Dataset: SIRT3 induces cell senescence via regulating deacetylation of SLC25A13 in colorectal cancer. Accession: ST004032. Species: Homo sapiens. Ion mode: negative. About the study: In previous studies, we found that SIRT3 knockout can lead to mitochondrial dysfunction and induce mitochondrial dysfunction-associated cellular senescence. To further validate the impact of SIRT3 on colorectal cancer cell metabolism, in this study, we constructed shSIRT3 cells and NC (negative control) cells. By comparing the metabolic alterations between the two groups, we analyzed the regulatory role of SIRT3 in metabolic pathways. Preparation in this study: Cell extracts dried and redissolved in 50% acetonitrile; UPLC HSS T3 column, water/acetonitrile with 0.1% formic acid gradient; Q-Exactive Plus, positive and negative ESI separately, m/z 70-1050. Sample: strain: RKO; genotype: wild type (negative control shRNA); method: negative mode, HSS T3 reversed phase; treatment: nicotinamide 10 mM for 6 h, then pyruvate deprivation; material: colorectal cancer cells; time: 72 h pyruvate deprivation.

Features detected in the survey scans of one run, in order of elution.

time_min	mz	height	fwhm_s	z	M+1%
13.41	131.035	1.7e6	11	-	-
13.41	329.247	1.6e6	5	-	-
13.41	429.172	1.2e6	6	-	-
13.41	489.275	7.3e5	19	1	34
13.41	865.499	6.7e5	19	1	59
13.41	658.387	5.3e5	5	-	-
13.41	485.281	3.8e5	13	-	-
13.41	98.947	2.8e5	11	-	-
13.41	159.029	2.7e5	10	-	-
13.41	141.019	2.6e5	13	-	-
13.41	197.026	2.5e5	12	-	-
13.41	807.583	2.3e5	8	-	-
13.41	200.056	2.1e5	48	-	-
13.41	97.002	1.8e5	22	-	-
13.43	213.088	7.5e5	61	-	-
13.43	120.018	3.6e5	13	-	-
13.43	106.035	2.3e5	11	-	-
13.43	132.018	2.0e5	29	-	-
13.43	114.934	1.8e5	20	-	-
13.44	134.893	1.4e6	9	-	-
13.44	353.214	1.1e6	11	1	23
13.44	269.121	8.0e5	11	-	-
13.44	367.230	5.7e5	17	-	-
13.44	183.933	4.4e5	11	-	-
13.44	136.890	3.8e5	11	-	-
13.44	323.167	3.8e5	11	-	-
13.44	355.263	3.4e5	4	-	-
13.44	821.564	2.6e5	10	-	-
13.44	228.993	2.5e5	10	-	-
13.44	118.003	2.2e5	10	-	-
13.46	265.147	2.0e6	11	-	-
13.46	283.109	3.2e5	9	-	-
13.46	236.095	2.7e5	8	-	-
13.46	78.917	2.5e5	89	-	-
13.47	129.974	1.3e6	5	-	-
13.47	269.130	9.9e5	6	-	-
13.47	173.924	8.8e5	4	-	-
13.49	888.621	2.2e6	12	1	57
13.49	584.211	2.0e6	3	-	-
13.49	146.921	1.9e6	4	-	-
13.49	915.581	1.8e6	3	1	59
13.49	571.287	1.8e6	4	1	28
13.49	344.849	1.7e6	3	-	-
13.49	322.885	1.7e6	3	-	-
13.49	728.146	1.6e6	3	-	-
13.49	619.286	1.5e6	4	-	-
13.49	608.249	1.3e6	3	-	-
13.49	145.940	1.2e6	3	-	-
13.49	483.271	1.2e6	4	-	-
13.49	281.247	1.1e6	4	-	-
13.49	748.510	1.0e6	7	1	40
13.49	552.328	1.0e6	5	-	-
13.49	558.281	9.8e5	5	-	-
13.49	730.142	9.6e5	3	-	-
13.49	931.575	9.0e5	3	-	-
13.49	488.785	8.9e5	4	-	-
13.49	600.206	8.8e5	4	-	-
13.49	904.615	7.8e5	10	1	63
13.49	466.292	7.8e5	5	-	-
13.49	102.921	7.8e5	3	-	-
13.49	569.271	7.7e5	4	-	-
13.49	323.871	7.7e5	3	-	-
13.49	211.913	7.4e5	4	-	-
13.49	586.207	6.9e5	4	-	-
13.49	257.918	6.7e5	3	-	-
13.49	502.292	6.6e5	5	-	-
13.49	206.920	6.1e5	4	-	-
13.49	506.288	5.9e5	6	-	-
13.49	528.271	5.4e5	4	-	-
13.49	725.149	4.7e5	5	-	-
13.49	621.302	4.6e5	4	-	-
13.49	494.287	4.5e5	4	-	-
13.49	485.790	4.4e5	5	-	-
13.49	511.302	4.3e5	4	-	-
13.49	564.328	3.2e5	4	-	-
13.49	562.254	3.1e5	4	-	-
13.49	650.199	3.0e5	4	-	-
13.49	801.544	2.9e5	12	-	-
13.49	102.931	2.9e5	4	-	-
13.49	500.277	2.7e5	8	-	-
13.49	852.572	2.1e5	21	-	-
13.49	824.541	2.1e5	12	-	-
13.50	786.526	2.0e6	6	1	41
13.50	810.526	1.4e6	6	1	49
13.50	506.323	1.3e6	5	1	27
13.50	536.206	1.3e6	8	1	25
13.50	335.860	1.3e6	9	-	-
13.50	582.211	1.2e6	6	1	37
13.50	590.344	1.2e6	6	1	26
13.50	568.360	1.1e6	9	1	30
13.50	745.547	1.1e6	7	1	48
13.50	726.147	1.0e6	4	1	45
13.50	309.855	9.9e5	4	-	-
13.50	486.787	8.8e5	4	-	-
13.50	96.836	8.6e5	8	-	-
13.50	522.282	8.5e5	6	1	40
13.50	552.201	7.3e5	6	-	-
13.50	760.511	6.8e5	4	-	-
13.50	524.297	6.7e5	6	-	-
13.50	406.844	6.2e5	6	-	-
13.50	646.204	6.1e5	5	-	-
13.50	828.572	6.0e5	10	1	40
13.50	832.596	5.5e5	16	-	-
13.50	779.560	5.5e5	15	-	-
13.50	775.529	5.2e5	16	-	-
13.50	762.562	5.0e5	5	1	40
13.50	750.524	4.7e5	13	1	36
13.50	717.524	4.6e5	29	-	-
13.50	328.827	3.8e5	12	-	-
13.50	798.526	3.1e5	11	-	-
13.50	762.527	3.0e5	8	-	-
13.50	827.560	2.9e5	12	-	-
13.50	791.596	2.8e5	14	-	-
13.50	790.557	2.4e5	14	-	-
13.52	159.885	1.4e6	7	-	-
13.52	228.903	9.8e5	5	-	-
13.52	206.971	9.4e5	9	-	-
13.52	355.848	7.6e5	7	-	-
13.52	484.787	6.8e5	9	-	-
13.52	724.146	4.9e5	7	-	-
13.52	719.531	4.7e5	7	-	-
13.52	192.931	3.5e5	15	-	-
13.52	494.251	2.8e5	6	-	-
13.52	641.212	2.3e5	7	-	-
13.52	855.655	2.1e5	5	-	-
13.52	181.070	2.0e5	32	-	-
13.53	136.861	1.5e6	9	-	-
13.53	180.917	1.1e6	8	-	-
13.53	161.883	7.4e5	7	-	-
13.53	163.927	6.7e5	17	-	-
13.53	236.928	4.7e5	4	-	-
13.53	126.879	4.3e5	6	-	-
13.53	119.913	3.6e5	14	-	-
13.53	326.902	3.2e5	8	-	-
13.53	399.089	2.7e5	17	-	-
13.53	98.905	2.3e5	9	-	-
13.53	689.493	2.2e5	6	-	-
13.53	581.203	2.2e5	6	-	-
13.53	163.880	2.2e5	6	-	-
13.53	196.925	1.8e5	9	-	-
13.55	199.885	1.5e6	8	-	-
13.55	188.931	1.4e6	16	-	-
13.55	141.866	1.1e6	10	-	-
13.55	326.829	1.0e6	11	-	-
13.55	222.912	1.0e6	8	-	-
13.55	248.079	1.0e6	14	-	-
13.55	123.900	9.6e5	7	-	-
13.55	143.863	6.5e5	10	-	-
13.55	124.889	6.2e5	14	-	-
13.55	404.844	6.2e5	10	-	-
13.55	170.869	5.9e5	7	-	-
13.55	153.898	5.4e5	9	-	-
13.55	141.911	5.2e5	8	-	-
13.55	195.893	3.8e5	7	-	-
13.55	172.866	2.9e5	10	-	-
13.55	178.914	2.9e5	5	-	-
13.55	138.858	2.3e5	9	-	-
13.55	164.834	2.3e5	6	-	-
13.55	292.895	2.1e5	11	-	-
13.55	128.876	2.1e5	10	-	-
13.55	389.024	2.0e5	12	-	-
13.56	258.915	1.7e6	13	-	-
13.56	349.866	1.5e6	10	1	14
13.56	334.862	1.0e6	10	-	-
13.56	320.885	7.7e5	15	-	-
13.56	635.258	2.5e5	11	-	-
13.56	125.897	2.5e5	7	-	-
13.56	417.853	1.9e5	7	-	-
13.58	122.892	2.1e6	13	-	-
13.58	353.847	1.4e6	11	-	-
13.58	168.885	1.4e6	11	-	-
13.58	87.923	1.2e6	14	-	-
13.58	212.883	9.9e5	12	-	-
13.58	370.837	6.6e5	10	-	-
13.58	482.787	6.2e5	9	1	25
13.58	343.819	5.3e5	8	-	-
13.58	191.853	5.1e5	11	-	-
13.58	191.927	4.5e5	11	-	-
13.58	241.071	4.3e5	14	-	-
13.58	325.853	4.1e5	13	-	-
13.58	310.863	4.1e5	13	-	-
13.58	170.882	3.8e5	11	-	-
13.58	185.864	3.7e5	11	-	-
13.58	225.908	2.7e5	8	-	-
13.58	375.842	2.5e5	12	-	-
13.58	213.882	2.4e5	8	-	-
13.58	471.113	2.3e5	8	-	-
13.58	345.817	2.3e5	11	-	-
13.58	369.841	2.2e5	14	-	-
13.58	420.839	2.1e5	10	-	-
13.58	351.852	2.0e5	12	-	-
13.58	480.792	1.8e5	6	-	-
13.58	312.858	1.8e5	11	-	-
13.60	308.863	1.5e6	12	-	-
13.60	178.976	6.5e5	19	-	-
13.60	144.941	4.2e5	14	-	-
13.60	159.877	3.8e5	12	-	-
13.60	498.782	3.1e5	12	-	-
13.60	248.580	2.9e5	10	-	-
13.60	342.843	2.6e5	10	-	-
13.60	453.785	2.4e5	15	-	-
13.60	372.838	2.3e5	11	-	-
13.60	315.824	1.9e5	7	-	-
13.60	287.797	1.9e5	5	-	-
13.61	180.898	1.8e6	17	-	-
13.61	102.947	1.1e6	17	-	-
13.61	105.934	7.0e5	17	-	-
13.61	182.895	5.3e5	16	-	-
13.61	136.908	5.1e5	15	-	-
13.61	466.815	1.6e5	11	-	-
13.61	481.790	1.6e5	7	-	-
13.63	186.896	1.0e6	12	-	-
13.63	119.033	4.4e5	81	-	-
13.63	157.049	2.8e5	19	-	-
13.63	161.874	2.4e5	11	-	-
13.63	188.948	2.1e5	16	-	-
13.63	554.717	1.9e5	10	-	-
13.63	138.905	1.9e5	11	-	-
13.63	342.823	1.9e5	11	-	-
13.64	195.904	1.6e6	13	-	-
13.64	239.902	1.3e6	13	-	-
13.64	297.826	4.2e5	15	-	-
13.64	321.871	4.1e5	12	-	-
13.64	561.538	3.0e5	9	2	35
13.64	314.816	3.0e5	11	-	-
13.64	188.893	3.0e5	11	-	-
13.64	298.834	2.5e5	11	-	-
13.64	306.867	2.1e5	10	-	-
13.64	155.872	2.0e5	6	-	-
13.64	234.760	1.9e5	5	-	-
13.66	107.034	1.9e5	27	-	-
13.66	232.763	1.8e5	9	-	-
13.68	91.002	1.1e6	13	-	-
13.68	123.945	1.1e6	16	-	-
13.68	192.065	1.7e5	9	-	-
13.69	213.915	5.7e5	12	-	-
13.69	305.859	3.4e5	18	-	-
13.69	285.125	3.4e5	13	-	-
13.69	341.835	1.8e5	11	-	-
13.71	225.896	1.6e6	19	-	-
13.71	324.845	6.4e5	15	-	-
13.72	217.864	1.7e6	9	-	-
13.72	252.915	1.7e6	8	-	-
13.72	197.901	8.7e5	11	-	-
13.72	240.901	6.6e5	15	-	-
13.72	214.891	6.5e5	6	-	-
13.72	227.893	5.8e5	12	-	-
13.72	211.000	4.0e5	5	-	-
13.72	219.861	3.0e5	8	-	-
13.72	247.891	3.0e5	9	-	-
13.72	199.898	2.8e5	9	-	-
13.72	132.055	1.8e5	9	-	-
13.72	213.872	1.6e5	7	-	-
13.74	259.876	1.8e6	5	-	-
13.74	242.886	1.3e6	7	-	-
13.74	232.857	1.2e6	7	-	-
13.74	234.854	9.1e5	7	-	-
13.74	269.905	9.0e5	5	-	-
13.74	116.919	8.5e5	4	-	-
13.74	244.883	4.6e5	5	-	-
13.74	216.888	1.7e5	4	-	-
13.76	224.825	1.8e6	8	-	-
13.76	251.845	1.8e6	5	-	-
13.76	222.828	1.8e6	8	-	-
13.76	224.920	1.4e6	7	-	-
13.76	286.895	1.3e6	4	-	-
13.76	307.843	9.5e5	6	-	-
13.76	241.910	7.9e5	5	-	-
13.76	231.881	7.0e5	5	-	-
13.76	261.873	6.5e5	5	-	-
13.76	226.823	6.1e5	6	-	-
13.76	201.904	3.4e5	7	-	-
13.76	235.842	3.0e5	4	-	-
13.76	204.862	3.0e5	6	-	-
13.76	253.842	2.9e5	4	-	-
13.76	233.842	2.6e5	4	-	-
13.76	206.859	2.5e5	6	-	-
13.76	324.833	2.4e5	6	-	-
13.76	295.830	2.3e5	8	-	-
13.76	466.793	1.8e5	9	-	-
13.76	346.054	1.7e5	17	-	-
13.77	268.811	2.5e5	13	-	-
13.77	107.023	2.4e5	14	-	-
13.77	403.785	2.0e5	11	-	-
13.77	254.990	1.8e5	16	-	-
13.79	100.932	2.1e6	5	-	-
13.79	163.896	1.7e6	10	-	-
13.79	103.918	1.7e6	4	-	-
13.79	165.893	6.4e5	6	-	-
13.79	280.824	6.4e5	9	-	-
13.79	157.861	5.5e5	9	-	-
13.79	174.925	5.3e5	10	-	-
13.79	362.782	4.3e5	10	-	-
13.79	241.792	4.1e5	9	-	-
13.79	205.860	4.1e5	12	-	-
13.79	203.843	3.5e5	20	-	-
13.79	171.930	2.5e5	4	-	-
13.79	206.823	2.4e5	6	-	-
13.79	253.818	2.2e5	10	-	-
13.79	384.764	2.2e5	8	-	-
13.79	784.147	2.1e5	12	-	-
13.79	164.834	1.9e5	8	-	-
13.79	215.844	1.9e5	7	-	-
13.81	134.045	1.9e6	86	-	-
13.81	100.924	7.3e5	6	-	-
13.81	189.849	5.8e5	11	-	-
13.81	251.821	5.0e5	12	-	-
13.81	129.934	4.8e5	11	-	-
13.81	153.867	4.5e5	9	-	-
13.81	379.785	4.4e5	13	-	-
13.81	358.840	4.2e5	10	-	-
13.81	243.789	3.3e5	7	-	-
13.81	364.782	2.9e5	11	-	-
13.81	282.821	2.8e5	10	-	-
13.81	494.787	2.7e5	13	-	-
13.81	407.779	2.6e5	12	-	-
13.81	261.774	2.5e5	6	-	-
13.81	220.848	2.4e5	8	-	-
13.81	155.864	2.3e5	7	-	-
13.81	263.771	2.0e5	6	-	-
13.81	307.761	2.0e5	5	-	-
13.81	228.852	1.9e5	7	-	-
13.82	295.735	1.7e6	5	-	-
13.82	246.863	5.0e5	11	-	-
13.82	241.757	3.0e5	7	-	-
13.82	315.781	3.0e5	5	-	-
13.82	324.751	2.5e5	8	-	-
13.82	133.922	2.4e5	8	-	-
13.82	191.845	2.2e5	11	-	-
13.82	208.823	1.9e5	9	-	-
13.82	198.807	1.7e5	8	-	-
13.84	297.732	2.1e6	5	1	13
13.84	132.922	1.9e6	7	-	-
13.84	199.849	1.9e6	7	1	21
13.84	234.818	1.7e6	4	-	-
13.84	256.845	1.5e6	6	-	-
13.84	136.890	1.4e6	8	-	-
13.84	113.924	1.4e6	9	-	-
13.84	314.783	1.4e6	4	-	-
13.84	145.922	1.4e6	6	-	-
13.84	257.855	1.3e6	10	-	-
13.84	287.775	1.3e6	6	1	28
13.84	387.699	9.3e5	4	-	-
13.84	333.780	8.8e5	4	1	19
13.84	184.914	7.3e5	9	-	-
13.84	341.717	6.6e5	4	-	-
13.84	212.909	6.6e5	5	-	-
13.84	288.858	6.5e5	10	-	-
13.84	306.748	6.3e5	8	1	22
13.84	233.855	6.3e5	10	-	-
13.84	246.885	6.3e5	11	-	-
13.84	259.854	6.1e5	10	-	-
13.84	236.816	5.8e5	4	-	-
13.84	142.927	5.8e5	7	-	-
13.84	357.780	5.8e5	4	-	-
13.84	488.633	5.4e5	4	-	-
13.84	235.819	5.4e5	3	-	-
13.84	414.707	5.3e5	4	-	-
13.84	196.893	5.0e5	13	-	-
13.84	101.932	5.0e5	5	-	-
13.84	361.775	4.8e5	5	-	-
13.84	135.893	4.4e5	8	-	-
13.84	244.847	4.4e5	5	-	-
13.84	257.845	4.2e5	7	-	-
13.84	343.714	4.2e5	5	-	-
13.84	338.759	4.1e5	3	-	-
13.84	296.819	4.0e5	6	-	-
13.84	97.929	3.8e5	10	-	-
13.84	406.673	3.7e5	4	-	-
13.84	258.855	3.7e5	8	-	-
13.84	378.777	3.4e5	13	-	-
13.84	434.712	3.2e5	6	-	-
13.84	335.911	3.0e5	5	-	-
13.84	318.815	3.0e5	4	-	-
13.84	285.780	2.7e5	5	-	-
13.84	197.855	2.7e5	6	-	-
13.84	423.676	2.6e5	6	-	-
13.84	262.857	2.5e5	8	-	-
13.84	264.858	2.4e5	8	-	-
13.84	388.798	2.4e5	7	-	-
13.84	320.773	2.3e5	5	-	-
13.84	98.937	2.2e5	6	-	-
13.84	198.863	2.2e5	4	-	-
13.84	174.862	2.2e5	10	-	-
13.84	137.890	2.2e5	5	-	-
13.84	301.726	2.1e5	4	-	-
13.84	431.709	1.7e5	5	-	-
13.85	273.826	5.3e5	8	-	-
13.85	171.969	5.0e5	5	-	-
13.85	433.704	4.3e5	7	-	-
13.85	275.823	3.7e5	21	-	-
13.85	323.751	2.9e5	7	-	-
13.85	329.837	2.9e5	10	-	-
13.85	188.857	2.7e5	11	-	-
13.85	172.862	2.7e5	11	-	-
13.85	220.813	2.4e5	9	-	-
13.85	322.754	2.0e5	8	-	-
13.85	125.927	1.9e5	8	-	-
13.85	283.780	1.9e5	4	-	-
13.85	277.820	1.8e5	7	-	-
